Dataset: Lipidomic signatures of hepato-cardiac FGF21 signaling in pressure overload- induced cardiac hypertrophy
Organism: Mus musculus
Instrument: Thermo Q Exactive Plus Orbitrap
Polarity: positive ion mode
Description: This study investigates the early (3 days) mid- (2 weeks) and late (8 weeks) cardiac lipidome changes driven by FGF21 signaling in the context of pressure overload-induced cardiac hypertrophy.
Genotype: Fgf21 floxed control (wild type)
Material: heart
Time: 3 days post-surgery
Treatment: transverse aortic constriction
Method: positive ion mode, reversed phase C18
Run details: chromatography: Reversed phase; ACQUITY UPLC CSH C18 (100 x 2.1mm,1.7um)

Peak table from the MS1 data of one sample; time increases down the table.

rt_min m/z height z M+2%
9.60 685.4354 8.3e5 1 12
9.60 1370.9571 5.7e5 1 53
9.60 792.6028 4.2e5 1 -
9.60 796.5621 3.0e5 1 -
9.60 173.2010 2.0e5 - -
9.60 701.4100 1.7e5 1 -
9.60 152.0619 1.7e5 - -
9.60 1413.0013 9.5e4 1 -
9.60 153.0696 7.5e4 - -
9.60 542.5653 7.0e4 - -
9.60 370.2581 6.6e4 - -
9.60 432.2376 6.1e4 - -
9.62 694.4958 8.4e5 1 13
9.62 171.1489 5.8e5 - -
9.62 214.2276 1.6e5 - -
9.62 178.1589 1.6e5 - -
9.62 300.2012 1.4e5 - -
9.62 186.1962 8.6e4 - -
9.62 399.3464 8.3e4 - -
9.64 487.5061 7.1e4 - -
9.64 798.5408 6.8e4 - -
9.65 184.1807 2.0e5 - -
9.65 327.0078 8.0e4 - -
9.67 796.6194 1.8e5 - -
9.67 1430.9976 9.0e4 1 -
9.67 458.3470 6.9e4 - -
9.67 195.1490 6.5e4 - -
9.69 791.5378 1.1e6 - -
9.69 195.1224 1.8e5 - -
9.69 1486.0815 1.3e5 1 43
9.69 432.2800 1.0e5 - -
9.69 342.2116 7.2e4 - -
9.69 275.2768 7.2e4 - -
9.69 813.5201 7.1e4 - -
9.69 194.3719 6.8e4 - -
9.69 529.4135 6.2e4 - -
9.69 151.0963 6.1e4 - -
9.71 170.1731 1.8e5 - -
9.71 714.5438 8.7e4 - -
9.71 606.4199 8.3e4 - -
